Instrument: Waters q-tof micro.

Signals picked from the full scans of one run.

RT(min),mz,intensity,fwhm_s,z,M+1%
5.69,341.306,5.6e3,1,1,28
5.69,874.638,4.0e3,2,1,47
5.69,832.667,3.1e3,2,1,48
5.69,848.652,2.9e3,2,1,61
5.69,825.625,2.7e3,3,-,-
5.69,836.546,2.1e3,1,-,-
5.69,778.655,1.5e3,6,-,-
5.69,810.589,1.5e3,3,-,-
5.69,783.571,1.4e3,4,1,61
5.69,535.510,2.6e3,3,-,-
5.69,838.560,1.9e3,4,-,-
5.69,645.538,6.5e3,5,1,29
5.69,734.573,6.3e3,5,1,54
5.69,825.678,4.7e3,2,-,-
5.69,690.598,2.6e3,3,-,-
5.69,721.538,2.6e3,4,-,-
5.70,787.609,3.3e3,4,-,-
5.70,803.662,2.7e3,5,-,-
5.70,726.544,2.5e3,3,-,-
5.70,855.669,2.1e3,3,-,-
5.71,752.558,6.3e3,5,1,47
5.71,620.541,1.6e3,2,-,-
5.72,641.591,5.8e3,3,-,-
5.72,944.712,1.8e3,4,-,-
5.72,722.510,1.4e3,3,-,-
5.72,782.598,4.7e3,1,-,-
5.72,920.704,2.1e3,4,-,-
5.72,789.626,1.9e3,2,-,-
5.72,589.558,1.9e3,4,-,-
5.72,392.298,1.7e3,3,-,-
5.72,790.633,2.6e3,3,-,-
5.72,686.507,1.6e3,2,-,-
5.73,666.606,4.8e3,5,1,43
5.73,1160.007,4.6e3,2,1,98
5.73,1189.048,1.5e3,2,-,-
5.73,642.592,1.4e3,3,-,-
5.73,802.678,1.0e4,2,1,25
5.73,569.516,5.8e3,2,1,42
5.73,914.661,2.8e3,3,-,-
5.73,733.589,2.2e3,3,-,-
5.73,735.580,1.9e3,2,1,54
5.73,812.541,1.8e3,10,-,-
5.73,663.456,1.1e4,4,1,47
5.73,918.697,9.6e3,4,1,62
5.73,341.303,7.2e3,3,-,-
5.73,791.564,3.4e3,4,-,-
5.73,876.686,1.5e3,4,-,-
5.74,621.546,8.7e3,3,1,45
5.74,788.629,4.2e3,2,-,-
5.74,851.664,3.0e3,2,-,-
5.74,770.611,2.2e3,3,-,-
5.74,762.530,1.4e3,6,-,-
5.74,311.260,5.2e3,3,-,-
5.74,848.626,4.2e3,2,-,-
5.74,808.610,2.4e3,3,-,-
5.74,656.572,1.6e3,2,-,-
5.74,915.675,1.4e3,2,-,-
5.75,656.591,2.6e3,2,-,-
5.75,746.590,2.1e3,3,-,-
5.75,803.692,1.8e3,2,-,-
5.75,849.618,1.8e3,1,-,-
5.75,662.560,1.4e3,2,-,-
5.75,601.513,1.3e3,2,-,-
5.75,972.739,6.9e3,2,-,-
5.75,788.664,3.5e3,3,-,-
5.75,994.719,2.6e3,3,1,56
5.75,570.448,1.7e3,3,1,37
5.75,974.744,1.5e3,2,-,-
5.75,756.591,1.0e4,8,1,50
5.75,799.669,6.9e3,3,-,-
5.75,821.657,1.7e3,3,-,-
5.75,342.305,1.3e3,2,-,-
5.76,852.683,4.0e3,3,1,47
5.76,634.615,3.1e3,2,1,59
5.76,784.602,2.0e3,3,-,-
5.76,657.592,1.4e3,1,-,-
5.76,973.742,4.1e3,2,-,-
5.76,754.573,2.7e3,4,-,-
5.76,995.719,1.5e3,3,-,-
5.76,855.647,1.4e3,3,-,-
5.76,854.607,7.6e3,2,1,49
5.76,848.648,6.4e3,2,1,44
5.76,874.698,3.4e3,2,1,64
5.76,932.638,2.6e3,2,1,59
5.76,669.547,2.5e3,2,-,-
5.76,900.711,2.2e3,2,-,-
5.76,721.518,1.7e3,1,-,-
5.76,809.653,1.4e3,1,-,-
5.76,814.550,1.4e3,6,-,-
5.77,762.636,6.9e3,4,1,56
5.77,906.624,5.6e3,2,1,48
5.77,880.621,4.4e3,2,1,73
5.77,825.647,4.3e3,2,-,-
5.77,365.304,1.8e3,2,1,31
5.77,891.680,1.8e3,2,-,-
5.77,901.727,1.7e3,2,-,-
5.77,932.626,1.5e3,4,-,-
5.77,778.576,1.5e3,6,1,41
5.77,850.666,5.1e3,4,-,-
5.78,866.663,9.3e3,3,1,44
5.78,854.676,2.0e3,2,-,-
5.78,905.663,2.3e3,4,-,-
5.78,728.557,2.2e3,3,-,-
5.78,971.638,2.1e3,4,1,66
5.79,793.638,3.6e3,1,-,-
5.79,920.640,2.0e3,4,-,-
5.79,814.534,1.6e3,2,-,-
5.79,814.836,1.3e3,1,-,-
5.79,814.144,7.1e3,2,-,-
5.79,832.653,2.5e3,2,2,69
5.80,184.074,1.0e4,3,1,5
5.80,426.320,3.7e3,3,2,44
5.80,946.724,3.8e3,3,1,69
5.80,814.604,2.4e3,3,-,-
5.80,783.601,1.9e3,2,-,-
5.80,919.643,1.5e3,1,-,-
5.81,871.728,1.7e3,4,1,57
5.81,337.275,1.4e3,2,-,-
5.81,898.636,1.4e3,3,-,-
5.81,892.669,1.8e3,3,1,62
5.81,854.616,5.0e3,2,-,-
5.81,874.673,4.4e3,2,-,-
5.81,828.592,4.1e3,3,1,50
5.81,861.684,3.1e3,2,-,-
5.81,734.580,2.2e3,3,1,38
5.81,720.547,1.8e3,2,-,-
5.82,855.608,2.4e3,3,-,-
5.82,800.651,2.3e3,1,-,-
5.82,876.661,2.0e3,1,-,-
5.82,720.570,1.8e3,2,-,-
5.82,919.625,1.3e3,4,-,-
5.82,643.530,7.7e3,2,1,37
5.82,659.503,4.2e3,2,1,53
5.82,880.606,3.3e3,3,1,75
5.82,824.626,1.6e3,2,-,-
5.82,839.630,9.5e3,2,-,-
5.82,698.258,3.1e3,2,1,68
5.82,633.489,2.7e3,2,-,-
5.82,907.631,2.4e3,3,1,24
5.82,629.555,1.8e3,2,-,-
5.82,862.682,1.6e3,3,-,-
5.83,782.607,7.8e3,3,1,48
5.83,875.681,1.9e3,3,-,-
5.83,758.599,2.9e3,8,1,38
5.83,669.544,2.2e3,2,-,-
5.83,665.592,2.0e3,7,1,55
5.83,808.633,1.4e3,2,-,-
5.83,847.680,1.5e3,2,-,-
5.83,708.510,1.4e3,2,-,-
5.84,890.664,5.4e3,5,-,-
5.84,642.576,2.2e3,2,-,-
5.84,893.617,1.7e3,2,-,-
5.84,786.599,2.2e3,6,1,55
5.84,880.627,2.1e3,3,-,-
5.84,806.606,1.9e3,3,-,-
5.85,839.689,8.7e3,1,-,-
5.85,896.695,2.0e3,2,1,31
5.85,861.672,1.7e3,2,-,-
5.85,846.712,1.6e3,2,-,-
5.85,958.643,1.4e3,2,-,-
5.85,827.665,1.0e4,5,1,35
5.85,891.664,3.8e3,4,-,-
5.85,872.612,2.6e3,3,1,42
5.85,902.699,2.2e3,2,-,-
5.85,846.678,2.1e3,3,-,-
5.85,853.634,1.9e3,2,-,-
5.85,904.689,1.6e3,3,-,-
5.85,871.693,1.5e3,6,-,-
5.85,918.675,1.5e3,3,-,-
5.85,945.627,1.4e3,3,-,-
5.85,603.595,2.2e3,2,-,-
5.85,849.659,2.0e3,4,-,-
5.86,918.692,1.7e3,6,-,-
5.86,916.677,2.3e3,4,1,64
5.86,784.615,2.1e3,3,-,-
5.86,932.648,1.5e3,3,-,-
5.86,690.657,1.4e3,1,-,-
5.86,762.638,8.5e3,3,1,59
5.87,808.667,1.7e3,3,-,-
5.87,704.668,9.4e3,3,1,49
5.87,690.644,2.4e3,2,1,50
5.89,822.585,1.8e3,2,-,-
5.89,664.458,3.2e3,27,-,-
5.89,659.502,2.1e3,3,1,41
5.89,621.490,2.0e3,2,-,-
5.89,389.305,2.0e3,3,-,-
5.89,605.509,1.8e3,3,-,-
5.89,826.626,4.2e3,2,-,-
5.89,830.662,3.3e3,4,1,48
5.89,632.538,2.9e3,3,-,-
5.89,761.575,1.3e3,3,-,-
5.90,616.568,4.1e3,3,1,37
5.90,576.573,3.3e3,3,1,58
5.90,652.634,1.8e3,3,1,62
5.90,812.539,1.4e3,3,-,-
5.90,808.623,2.6e3,2,-,-
5.90,840.578,1.8e3,5,-,-
5.90,824.620,1.1e4,3,-,-
5.90,822.601,3.1e3,5,1,51
5.90,686.516,2.1e3,1,1,53
